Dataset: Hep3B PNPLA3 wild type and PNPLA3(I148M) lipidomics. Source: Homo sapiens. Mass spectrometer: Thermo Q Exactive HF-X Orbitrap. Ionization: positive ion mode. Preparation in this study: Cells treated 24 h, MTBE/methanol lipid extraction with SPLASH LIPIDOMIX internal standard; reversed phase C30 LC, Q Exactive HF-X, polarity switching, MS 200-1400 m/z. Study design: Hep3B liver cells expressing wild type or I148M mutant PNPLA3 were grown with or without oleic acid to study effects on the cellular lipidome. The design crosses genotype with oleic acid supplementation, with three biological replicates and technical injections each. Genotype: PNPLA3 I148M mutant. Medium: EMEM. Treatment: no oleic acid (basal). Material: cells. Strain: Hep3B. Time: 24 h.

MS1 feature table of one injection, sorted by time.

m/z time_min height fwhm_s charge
850.7663 19.78 4.4e6 6 -
1751.5029 19.78 3.0e6 6 1
985.8809 19.78 2.7e6 19 -
917.6987 19.78 2.5e6 5 1
964.9092 19.78 1.6e6 18 -
732.5509 19.78 1.6e6 13 -
1777.5150 19.78 1.5e6 4 -
855.0187 19.78 1.5e6 6 -
807.7258 19.78 1.4e6 9 -
880.3551 19.78 1.2e6 14 -
384.3254 19.78 1.1e6 12 -
901.7249 19.79 6.2e6 4 1
1701.4877 19.79 5.7e6 11 1
846.8496 19.79 3.6e6 11 -
1725.4925 19.79 3.6e6 7 1
927.7400 19.79 2.8e6 6 -
1680.4284 19.79 1.9e6 8 1
1471.0346 19.79 1.2e6 12 -
394.3520 19.79 1.2e6 7 -
961.8039 19.79 8.2e5 11 -
952.7988 19.81 2.4e6 4 -
888.7986 19.81 2.1e6 18 -
839.5966 19.81 2.0e6 5 -
854.0039 19.81 1.9e6 19 -
664.4564 19.81 1.3e6 24 -
597.4873 19.81 1.3e6 4 -
1706.4438 19.81 1.3e6 9 -
707.6060 19.81 1.3e6 8 -
840.5864 19.81 1.2e6 10 -
1461.0503 19.81 9.7e5 10 -
902.7799 19.82 5.3e6 11 -
867.6832 19.82 5.0e6 12 1
1250.1359 19.82 3.3e6 5 1
1267.1610 19.82 2.7e6 5 1
846.8280 19.82 2.1e6 7 -
829.7267 19.82 1.3e6 14 -
927.7878 19.82 7.8e5 5 -
875.7073 19.84 4.0e6 4 1
760.5827 19.84 1.6e6 27 1
204.0976 19.84 7.0e5 8 -
811.7478 19.85 2.8e6 5 -
730.6604 19.85 1.3e6 8 -
760.6701 19.85 1.0e6 5 -
584.4727 19.85 9.6e5 10 -
227.0701 19.85 6.9e5 6 -
864.7647 19.87 1.3e6 4 -
627.5343 19.87 1.3e6 7 -
1611.4435 19.87 1.2e6 5 1
856.7441 19.87 1.1e6 5 -
717.6131 19.87 9.9e5 25 -
986.8176 19.87 8.9e5 8 -
903.7394 19.88 5.8e6 6 -
893.6989 19.88 4.2e6 12 1
274.2738 19.88 3.0e6 330 -
570.4572 19.88 1.9e6 333 1
1707.4476 19.88 1.4e6 9 -
889.7253 19.88 1.0e6 7 -
672.5254 19.88 7.0e5 7 -
1423.0359 19.90 7.0e6 13 1
928.7951 19.90 3.7e6 12 1
1728.5073 19.90 3.3e6 13 1
874.7268 19.90 2.3e6 28 -
915.7399 19.90 1.4e6 7 -
1732.4590 19.90 8.9e5 9 -
1449.0512 19.91 4.7e6 13 1
872.6708 19.91 1.6e6 8 -
830.7299 19.91 1.1e6 4 -
865.7245 19.93 6.7e6 6 1
953.7555 19.93 5.1e6 4 1
599.5026 19.93 4.5e6 7 1
881.6988 19.93 2.3e6 3 -
1476.0701 19.93 2.3e6 16 1
702.6503 19.93 2.2e6 113 -
1753.5176 19.93 2.2e6 12 -
889.8010 19.93 1.5e6 12 -
589.5184 19.94 6.9e6 4 1
1664.4779 19.94 3.8e6 10 1
969.7300 19.94 2.8e6 5 -
916.7948 19.94 2.5e6 12 -
1004.8311 19.94 1.5e6 8 -
827.7489 19.94 1.5e6 7 -
1407.0125 19.94 1.3e6 13 -
701.5827 19.94 1.1e6 19 -
726.6922 19.94 9.3e5 14 -
1765.5226 19.96 4.8e6 4 1
1678.4931 19.96 4.3e6 7 1
978.8129 19.96 3.8e6 7 1
952.8092 19.96 3.3e6 7 -
214.4671 19.96 3.0e6 8 -
718.6457 19.96 2.7e6 128 -
914.6460 19.96 2.7e6 7 -
964.8263 19.96 2.5e6 9 1
931.0340 19.96 2.4e6 6 -
649.5185 19.96 2.2e6 7 -
815.7825 19.96 2.0e6 4 1
1855.5587 19.96 1.6e6 4 -
915.6351 19.96 1.6e6 4 -
841.8472 19.96 1.5e6 7 -
932.0486 19.96 1.4e6 4 -
861.8229 19.96 1.3e6 7 -
1398.0225 19.96 1.1e6 9 -
561.4869 19.97 7.4e6 8 1
1739.5055 19.97 5.8e6 5 1
578.5216 19.97 5.7e6 9 -
1651.4744 19.97 5.4e6 6 1
943.7153 19.97 5.4e6 6 1
1827.5350 19.97 3.6e6 3 1
890.7774 19.97 3.5e6 9 1
1751.5067 19.97 2.5e6 7 1
1777.5208 19.97 2.3e6 7 1
1637.4598 19.97 2.2e6 13 1
906.7614 19.97 1.7e6 4 -
683.6564 19.97 1.7e6 130 -
968.8826 19.97 1.5e6 20 -
230.6921 19.97 1.4e6 4 -
384.3255 19.97 1.4e6 12 -
230.6983 19.97 1.3e6 4 -
1725.4914 19.97 1.3e6 6 -
703.6546 19.97 1.1e6 26 -
1713.4901 19.99 5.6e6 5 1
1625.4573 19.99 5.5e6 5 1
509.4560 19.99 4.4e6 6 1
623.5027 19.99 3.7e6 6 1
1663.4753 19.99 3.4e6 9 -
1687.4723 19.99 3.0e6 4 1
829.6676 19.99 2.3e6 6 -
1406.0096 19.99 1.2e6 14 -
282.2787 19.99 1.2e6 18 -
246.1009 19.99 1.0e6 21 -
208.6897 19.99 8.6e5 5 -
208.6848 19.99 7.5e5 5 -
813.6929 20.00 7.3e6 7 1
537.4873 20.00 4.6e6 5 1
1599.4428 20.00 3.5e6 5 1
1803.5333 20.00 3.3e6 5 1
1631.4200 20.00 1.5e6 5 -
880.7453 20.00 1.1e6 5 -
917.6988 20.02 5.5e6 4 1
962.8152 20.02 4.8e6 12 1
1026.8476 20.02 4.7e6 7 1
841.7153 20.02 2.2e6 10 -
787.6775 20.02 2.2e6 7 1
904.6701 20.02 2.1e6 4 -
888.9719 20.02 2.0e6 4 -
865.7671 20.02 1.5e6 14 -
419.3151 20.02 1.2e6 9 -
875.7308 20.02 9.4e5 7 -
663.6396 20.02 8.8e5 7 -
855.6830 20.03 2.9e6 10 1
942.8107 20.03 1.2e6 4 -
1445.0206 20.03 1.0e6 6 -
891.7400 20.05 2.5e6 6 -
892.7432 20.05 2.3e6 5 -
724.6042 20.05 1.7e6 23 -
587.5028 20.05 1.6e6 6 -
352.2454 20.05 1.0e6 20 -
537.5347 20.05 8.7e5 7 -
917.7982 20.06 1.9e6 5 -
759.6721 20.06 1.4e6 20 -
1006.8427 20.08 2.6e6 6 1
729.6573 20.08 2.4e6 23 -
826.6966 20.08 1.4e6 4 -
1769.5435 20.08 1.2e6 7 -
933.7879 20.08 1.2e6 5 -
971.7435 20.09 3.4e6 5 1
719.6482 20.09 1.3e6 26 -
679.5665 20.09 1.2e6 4 -
1794.5558 20.09 1.2e6 6 -
942.3014 20.09 1.0e6 5 -
627.5295 20.09 9.1e5 6 -
980.8255 20.11 6.7e6 6 1
1858.5873 20.11 3.0e6 6 1
653.5493 20.11 2.3e6 6 -
916.6328 20.11 2.2e6 5 -
684.6112 20.11 2.2e6 169 -
651.5341 20.11 2.1e6 7 -
934.0938 20.11 1.6e6 5 -
917.6213 20.11 1.5e6 4 -
1837.5283 20.11 1.5e6 4 -
945.7303 20.12 6.7e6 6 1
1831.5682 20.12 6.0e6 5 1
907.7743 20.12 2.9e6 7 1
369.3512 20.12 2.7e6 4 -
966.8444 20.12 2.6e6 4 -
1768.5384 20.12 2.5e6 7 -
732.5503 20.12 1.5e6 9 -
204.0978 20.12 6.6e5 8 -
625.5185 20.13 7.3e6 4 1
954.8108 20.13 7.2e6 6 1
919.7148 20.13 6.4e6 3 1
940.8274 20.13 3.0e6 4 1
1810.5115 20.13 1.9e6 4 -
1052.8645 20.13 1.6e6 3 -
1812.5161 20.13 1.4e6 4 -
231.1958 20.13 1.2e6 5 -
639.5803 20.13 9.5e5 6 -
1779.5380 20.15 5.5e6 4 1
599.5028 20.15 3.8e6 4 -
890.9570 20.15 2.7e6 4 -
939.8130 20.15 2.7e6 11 -
933.0793 20.15 2.4e6 5 -
891.9497 20.15 1.7e6 3 -
652.5371 20.15 1.5e6 5 -
930.8111 20.16 6.8e6 4 1
882.4032 20.18 4.9e6 7 -
867.2648 20.18 4.7e6 5 -
895.7138 20.18 4.0e6 4 -
915.8133 20.18 2.4e6 4 -
313.3208 20.18 2.0e6 18 -
1703.5051 20.19 5.5e6 5 1
875.6879 20.19 4.7e6 4 -
214.4702 20.21 5.7e6 15 -
1685.4642 20.21 4.3e6 5 -
218.6922 20.21 2.4e6 5 -
212.4394 20.21 2.3e6 7 -
302.7896 20.21 2.2e6 6 -
870.7006 20.21 1.8e6 8 -
218.9484 20.21 1.4e6 4 -
841.5810 20.22 6.9e6 7 -
856.0519 20.22 5.9e6 7 1
842.5725 20.22 3.6e6 7 -
212.4447 20.22 2.6e6 5 -
815.8937 20.24 4.3e6 6 -
212.1883 20.24 2.8e6 9 -
848.3148 20.24 2.6e6 11 3
205.6847 20.24 2.3e6 6 -
208.9007 20.24 1.7e6 4 -
828.7122 20.25 6.4e6 10 1
831.7405 20.25 3.2e6 10 1
205.6899 20.25 2.7e6 6 -
212.1940 20.25 2.5e6 11 -
302.7930 20.27 3.0e6 16 -
816.8856 20.27 2.4e6 7 -
205.9356 20.27 2.4e6 4 -
1659.4449 20.28 6.2e6 8 -
1632.4251 20.28 4.6e6 4 1
801.6943 20.30 4.4e6 6 1
1658.4446 20.30 3.7e6 9 -
830.7145 20.30 3.1e6 6 -
843.6853 20.30 2.6e6 8 -
313.2729 20.30 2.2e6 5 -
1729.5230 20.31 2.2e6 5 -
1781.5547 20.33 3.3e6 5 1
868.2622 20.33 1.6e6 9 -
878.7993 20.34 7.4e6 8 -
874.8856 20.34 5.5e6 9 1
875.6883 20.34 4.0e6 6 -
1755.5357 20.34 3.0e6 6 -
875.8666 20.34 2.9e6 6 -
1710.4775 20.34 2.6e6 8 1
718.6454 20.34 2.5e6 23 -
930.8093 20.36 6.4e6 9 1
904.7998 20.36 5.7e6 6 1
869.6989 20.36 4.7e6 6 1
895.7150 20.36 4.2e6 8 1
684.6112 20.36 2.8e6 22 -
857.7587 20.36 2.8e6 9 -
663.4530 20.36 2.2e6 24 -
614.4830 20.36 1.9e6 16 -
1642.4945 20.37 3.0e6 6 1
1736.4962 20.37 2.4e6 6 1
835.7562 20.37 1.7e6 4 -
627.5342 20.39 5.0e6 5 1
1667.5071 20.39 4.9e6 8 1
1696.5305 20.39 1.9e6 13 -
1641.4897 20.39 1.8e6 6 -
760.5818 20.39 1.2e6 5 -
1784.5711 20.40 8.0e6 6 1
883.7738 20.40 2.8e6 5 1
1809.5825 20.40 2.6e6 17 1
908.7581 20.40 1.8e6 5 -
982.8418 20.40 1.6e6 3 -
956.8270 20.42 3.8e6 5 1
921.7276 20.42 2.8e6 9 1
834.7545 20.42 2.4e6 7 -
990.8490 20.42 2.2e6 13 -
815.7051 20.42 2.1e6 4 -
942.8396 20.42 2.0e6 4 -
759.6722 20.42 1.4e6 7 -
225.1960 20.42 1.3e6 8 -
338.3410 20.42 1.0e6 5 -
944.8268 20.43 3.5e6 5 1
725.6881 20.43 1.4e6 17 -
628.4988 20.43 1.3e6 7 -
893.7560 20.45 7.4e6 5 1
1054.8791 20.45 4.6e6 5 1
909.7286 20.45 2.1e6 4 -
1724.4923 20.45 1.7e6 9 1
666.6582 20.45 1.7e6 20 -
369.3510 20.45 1.3e6 5 -
1693.5215 20.46 6.9e6 11 1
617.5499 20.46 2.5e6 5 -
1738.5037 20.46 2.0e6 10 -
570.4572 20.46 1.9e6 21 -
526.4308 20.46 1.7e6 20 -
556.4411 20.46 1.4e6 9 -
863.8659 20.48 4.9e6 3 -
855.4280 20.48 4.3e6 5 -
870.2351 20.48 3.7e6 5 -
1712.4906 20.48 2.9e6 6 1
215.6922 20.48 1.8e6 6 -
215.6982 20.48 1.7e6 5 -
215.9435 20.48 1.0e6 5 -
591.5341 20.49 6.4e6 6 1
883.7142 20.49 5.0e6 6 1
214.4678 20.49 3.6e6 5 -
1686.4746 20.49 3.4e6 5 1
1770.5560 20.49 2.3e6 4 -
1795.5653 20.49 1.9e6 7 1
955.7788 20.49 1.2e6 9 -
512.4154 20.49 1.1e6 7 -
658.5951 20.51 1.8e6 17 -
209.1885 20.51 1.2e6 5 -
553.5098 20.51 1.2e6 4 -
892.7941 20.52 7.7e6 5 1
1771.5667 20.52 6.4e6 12 -
857.6978 20.52 3.5e6 5 1
1660.4633 20.52 2.4e6 5 1
843.8868 20.52 2.4e6 5 -
829.7418 20.52 2.3e6 5 -
209.1940 20.52 1.2e6 5 -
991.8526 20.54 1.9e6 8 -
867.7870 20.54 1.3e6 7 -
565.5145 20.55 4.6e6 9 1
815.7087 20.55 4.3e6 5 1
1797.5830 20.55 4.2e6 13 1
929.7589 20.55 2.2e6 4 -
702.6506 20.55 2.1e6 23 1
963.9063 20.55 1.5e6 19 -
540.4464 20.55 1.1e6 10 -
1034.8713 20.57 2.6e6 5 1
983.8032 20.58 6.5e6 5 1
679.5654 20.58 5.6e6 5 1
1913.6486 20.58 3.7e6 5 1
723.6004 20.58 3.1e6 22 1
999.7780 20.58 2.7e6 5 -
1823.6004 20.58 2.5e6 9 1
687.6299 20.58 2.4e6 22 -
668.6160 20.58 2.4e6 22 -
1850.6200 20.58 2.4e6 4 -
746.6592 20.58 2.2e6 22 -
1054.8821 20.58 1.9e6 5 -
759.6720 20.58 1.8e6 5 -
438.3782 20.58 1.3e6 5 -
238.4544 20.58 1.2e6 4 -
1008.8557 20.60 8.1e6 5 1
973.7620 20.60 7.0e6 5 1
935.8057 20.60 5.6e6 5 1
944.2974 20.60 4.0e6 4 -
961.4816 20.60 3.9e6 4 -
994.8782 20.60 3.2e6 4 1
962.5012 20.60 2.5e6 4 -
993.8608 20.60 2.4e6 5 -
238.2034 20.60 1.9e6 5 -
1810.5894 20.60 1.7e6 6 -
729.6557 20.60 1.6e6 17 -
704.6287 20.60 1.1e6 18 -
653.5500 20.61 7.0e6 5 1
1861.6156 20.61 6.1e6 5 1
985.8812 20.61 2.7e6 22 -
1835.5976 20.61 2.4e6 6 1
855.7410 20.63 4.3e6 4 -
947.7453 20.63 3.4e6 5 1
1837.6142 20.64 6.6e6 5 1
923.7443 20.64 6.0e6 4 1
958.8412 20.66 8.1e6 4 1
966.8486 20.66 4.4e6 6 -
910.7988 20.67 4.9e6 5 -
1785.5853 20.69 7.6e6 5 1
1741.5272 20.69 5.5e6 6 -
631.5652 20.69 3.6e6 7 -
859.7710 20.70 5.9e6 5 -
932.8261 20.70 5.4e6 7 1
1760.5719 20.70 4.9e6 6 -
219.1959 20.70 4.5e6 7 -
877.9334 20.70 3.9e6 5 -
219.2021 20.70 3.6e6 7 -
897.7310 20.70 3.3e6 7 -
918.8415 20.70 3.0e6 5 -
870.2445 20.72 5.6e6 5 -
214.4724 20.72 5.2e6 12 -
885.4629 20.72 4.9e6 5 -
219.4527 20.72 2.5e6 5 -
219.4470 20.72 2.4e6 5 -
1715.5062 20.75 6.8e6 4 -
212.9487 20.75 3.2e6 4 -
212.9431 20.75 3.1e6 5 -
1689.4945 20.76 6.6e6 6 1
844.5631 20.76 6.5e6 5 -
212.6920 20.76 4.2e6 5 -
212.6982 20.76 4.1e6 5 -
907.8162 20.76 3.7e6 5 -
214.4675 20.76 3.5e6 15 -
833.7595 20.76 3.5e6 5 -
606.5515 20.76 3.3e6 13 -
302.7931 20.76 2.9e6 16 -
666.6008 20.78 1.9e6 29 -
871.7158 20.79 2.2e6 10 -
1663.4793 20.81 6.0e6 5 1
1637.4630 20.81 5.3e6 4 -
